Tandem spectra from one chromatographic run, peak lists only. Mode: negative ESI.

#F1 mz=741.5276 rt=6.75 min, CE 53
78.9594 | 100
91.9880 | 21
91.9943 | 34
98.0688 | 11
151.9121 | 12
280.2375 | 14
363.0221 | 11
506.8311 | 11
741.5315 | 35

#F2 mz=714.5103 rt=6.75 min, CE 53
60.9647 | 9
78.9595 | 100
195.0824 | 10
255.2328 | 21
279.2332 | 22
662.0988 | 11
663.0112 | 13
714.5102 | 51

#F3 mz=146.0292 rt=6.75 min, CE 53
52.1080 | 59
62.8694 | 50
70.8877 | 60
84.1407 | 58
86.6904 | 57
91.9897 | 100
118.2213 | 61

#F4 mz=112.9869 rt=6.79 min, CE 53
68.9959 | 100
91.9904 | 10
106.4735 | 3

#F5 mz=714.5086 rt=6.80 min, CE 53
78.9594 | 100
91.0792 | 11
216.8173 | 10
255.2361 | 15
276.0078 | 12
279.2345 | 18
405.1754 | 12

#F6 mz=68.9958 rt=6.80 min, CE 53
55.2877 | 85
59.1101 | 94
62.8561 | 100

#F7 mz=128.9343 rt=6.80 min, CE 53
58.1485 | 15
84.9436 | 40
91.9897 | 100
107.5635 | 16

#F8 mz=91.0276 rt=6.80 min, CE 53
52.9205 | 84
53.3819 | 100
56.0115 | 90
85.7427 | 97

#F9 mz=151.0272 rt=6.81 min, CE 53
61.0437 | 80
91.9898 | 81
115.8892 | 83
144.1259 | 100

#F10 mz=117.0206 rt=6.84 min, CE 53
65.9602 | 5
70.9686 | 5
73.0296 | 100
95.0889 | 6
99.0101 | 8
117.0207 | 28

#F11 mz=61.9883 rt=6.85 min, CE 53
61.9884 | 100

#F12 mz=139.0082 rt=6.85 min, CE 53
80.9657 | 100
91.9909 | 20
96.8279 | 15

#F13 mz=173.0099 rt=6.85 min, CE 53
66.9901 | 99
87.0095 | 100
153.9623 | 100
159.0765 | 90

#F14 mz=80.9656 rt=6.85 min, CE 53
52.2706 | 12
70.4835 | 14
74.4148 | 14
77.5920 | 16
80.9656 | 100

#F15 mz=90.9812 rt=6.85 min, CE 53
52.4349 | 97
56.3844 | 84
56.6500 | 90
59.4971 | 94
59.8638 | 98
64.1704 | 97
77.7738 | 100

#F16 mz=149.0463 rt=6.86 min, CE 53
53.1849 | 58
82.3265 | 59
91.9906 | 100
97.5900 | 55
99.9605 | 62
105.3043 | 51
119.3395 | 50
121.4902 | 59

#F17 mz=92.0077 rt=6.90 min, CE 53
51.8804 | 83
54.6908 | 74
57.5103 | 79
62.1886 | 100
65.3962 | 95
69.0911 | 94
78.5096 | 89
78.6504 | 91

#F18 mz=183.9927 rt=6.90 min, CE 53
68.9958 | 100
69.9993 | 35
85.9828 | 9
91.9906 | 43
112.9878 | 13
113.9901 | 15
157.1939 | 9
160.9026 | 9

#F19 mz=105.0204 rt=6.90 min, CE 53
72.9937 | 21
75.0090 | 15
91.9916 | 92
105.0205 | 100

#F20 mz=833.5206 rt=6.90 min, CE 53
75.9116 | 3
78.9594 | 100
96.9704 | 5
110.9985 | 3
152.9975 | 4
171.1461 | 3
253.2330 | 4
255.2323 | 7
481.4206 | 4
623.1752 | 4
707.6962 | 3
833.5208 | 18

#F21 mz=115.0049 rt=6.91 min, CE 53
51.1456 | 23
91.9910 | 100

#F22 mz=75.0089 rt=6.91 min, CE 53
55.9215 | 38
56.5110 | 39
75.0090 | 100

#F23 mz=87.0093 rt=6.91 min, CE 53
51.5786 | 72
53.7983 | 73
54.5641 | 72
55.9356 | 81
57.2619 | 81
63.2022 | 75
79.7972 | 100

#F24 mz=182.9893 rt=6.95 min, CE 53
68.9959 | 100
112.9871 | 21

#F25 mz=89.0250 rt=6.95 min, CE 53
53.0687 | 2
57.8488 | 2
71.0143 | 2
85.3906 | 2
87.4754 | 2
89.0251 | 100

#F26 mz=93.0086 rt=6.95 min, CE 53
51.4027 | 73
80.9326 | 73
84.4984 | 74
93.0104 | 100

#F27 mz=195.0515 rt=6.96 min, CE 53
59.0139 | 86
91.9901 | 100
148.1033 | 55
166.0325 | 63

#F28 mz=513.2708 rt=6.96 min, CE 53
57.0327 | 3
78.9330 | 2
79.9577 | 100
80.9656 | 15
91.9933 | 4
106.9822 | 10
123.0302 | 2
124.0087 | 9
143.1156 | 2
219.9745 | 3
313.0220 | 2
359.1700 | 3
502.5197 | 3
513.2722 | 56

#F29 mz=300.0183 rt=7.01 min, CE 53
91.9916 | 100
119.0520 | 69
176.0730 | 21
236.9445 | 17
300.0179 | 19

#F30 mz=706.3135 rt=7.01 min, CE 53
79.9578 | 100
80.9656 | 16
91.9918 | 3
106.9821 | 9
124.0088 | 5
170.1940 | 2
184.9322 | 2
223.1239 | 3
243.2179 | 2
514.2849 | 76

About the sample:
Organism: Mus musculus
MS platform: Thermo Q Exactive Orbitrap
Material: duodenum intestinal content
Time: 4 h after injection
Treatment: vehicle (saline)
Sample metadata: treatment group: Vehicle; sample source: Intestinal content; chromatography: HILIC; Merck SeQuant ZIC-HILIC (150 x 2.1 mm, 5 µm)
Data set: Rapid modulation of gut microbiota composition by hypothalamic circuits in mice
